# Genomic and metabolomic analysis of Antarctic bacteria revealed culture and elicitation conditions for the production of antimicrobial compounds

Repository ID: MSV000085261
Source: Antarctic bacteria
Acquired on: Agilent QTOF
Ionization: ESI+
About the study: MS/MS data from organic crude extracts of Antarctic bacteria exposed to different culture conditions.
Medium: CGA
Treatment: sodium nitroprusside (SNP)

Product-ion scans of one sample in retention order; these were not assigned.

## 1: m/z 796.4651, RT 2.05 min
410.1854,0.008 / 487.2631,0.006 / 505.2328,0.007 / 680.4575,0.009 / 706.4255,0.007 / 737.8668,0.010 / 752.4349,0.014 / 796.4714,1.000

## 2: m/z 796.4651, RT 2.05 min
143.0663,0.014 / 155.0656,0.013 / 238.1221,0.013 / 269.0447,0.012 / 313.1812,0.011 / 400.2000,0.011 / 401.2148,0.010 / 416.2479,0.012 / 428.2303,0.017 / 478.2907,0.009 / 487.2328,0.033 / 647.3799,0.009 / 716.4404,0.020 / 734.4301,0.014 / 748.4436,0.010 / 752.4316,0.015 / 753.4503,0.020 / 754.4792,0.008 / 766.4616,0.008 / 778.4676,0.030 / 779.4548,0.019 / 796.4707,1.000

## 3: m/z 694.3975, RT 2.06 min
278.1160,0.009 / 328.1432,0.010 / 332.2092,0.007 / 381.1956,0.009 / 419.2398,0.009 / 478.2265,0.006 / 566.2851,0.006 / 581.3342,0.006 / 592.7170,0.010 / 680.4009,0.009 / 694.4014,1.000

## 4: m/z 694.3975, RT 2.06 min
296.0928,0.005 / 304.1943,0.008 / 348.2290,0.007 / 453.1229,0.007 / 537.3442,0.007 / 548.2617,0.009 / 566.2773,0.023 / 581.3098,0.011 / 584.3203,0.006 / 607.1815,0.007 / 694.4008,1.000

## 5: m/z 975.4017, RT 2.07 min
975.4077,1.000

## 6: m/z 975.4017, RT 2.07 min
281.0979,0.005 / 471.1799,0.005 / 557.2115,0.006 / 975.4069,1.000

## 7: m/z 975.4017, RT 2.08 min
213.0651,0.007 / 471.1902,0.007 / 557.2359,0.006 / 785.3049,0.006 / 971.0704,0.008 / 975.4083,1.000

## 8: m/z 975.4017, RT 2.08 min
367.1314,0.013 / 527.1973,0.011 / 625.2667,0.005 / 643.2493,0.006 / 644.2435,0.009 / 729.2872,0.006 / 786.3027,0.008 / 891.1487,0.005 / 971.1522,0.006 / 975.4068,1.000

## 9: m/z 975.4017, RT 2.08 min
195.0595,0.057 / 213.0758,0.021 / 270.1008,0.018 / 281.0971,0.046 / 299.1070,0.033 / 367.1299,0.045 / 441.1611,0.024 / 442.1681,0.023 / 453.1722,0.055 / 471.1753,0.020 / 471.2052,0.035 / 527.2123,0.063 / 557.2192,0.042 / 613.2429,0.051 / 643.2507,0.037 / 666.3312,0.023 / 699.2813,0.018 / 785.3135,0.033 / 786.3072,0.017 / 871.3497,0.032 / 872.3529,0.024 / 975.4081,1.000

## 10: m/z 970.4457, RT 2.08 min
143.0698,0.194 / 155.0678,0.043 / 211.0961,0.067 / 212.0936,0.071 / 229.0990,0.040 / 241.1064,0.054 / 259.1147,0.044 / 327.1380,0.043 / 344.3402,0.026 / 345.1523,0.029 / 389.0476,0.021 / 413.1702,0.023 / 432.1802,0.050 / 573.2575,0.020 / 586.2616,0.028 / 604.2671,0.020 / 612.3230,0.032 / 862.3585,0.024 / 935.4048,0.113 / 936.4167,0.074 / 937.3993,0.027 / 970.4546,1.000

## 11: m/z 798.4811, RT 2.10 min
160.0420,0.007 / 389.3415,0.010 / 694.3879,0.006 / 750.4506,0.005 / 768.4431,0.006 / 780.4677,0.012 / 798.4870,1.000

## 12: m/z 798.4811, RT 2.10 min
221.1155,0.010 / 325.2745,0.012 / 341.2022,0.009 / 342.2136,0.009 / 377.1765,0.009 / 428.2292,0.027 / 452.2715,0.011 / 454.2642,0.008 / 455.2453,0.012 / 502.2492,0.016 / 515.2689,0.027 / 548.3323,0.010 / 566.3490,0.017 / 665.3514,0.011 / 695.4257,0.011 / 724.4248,0.009 / 736.4290,0.012 / 754.4329,0.016 / 768.4531,0.008 / 780.4694,0.021 / 781.4954,0.008 / 798.4878,1.000
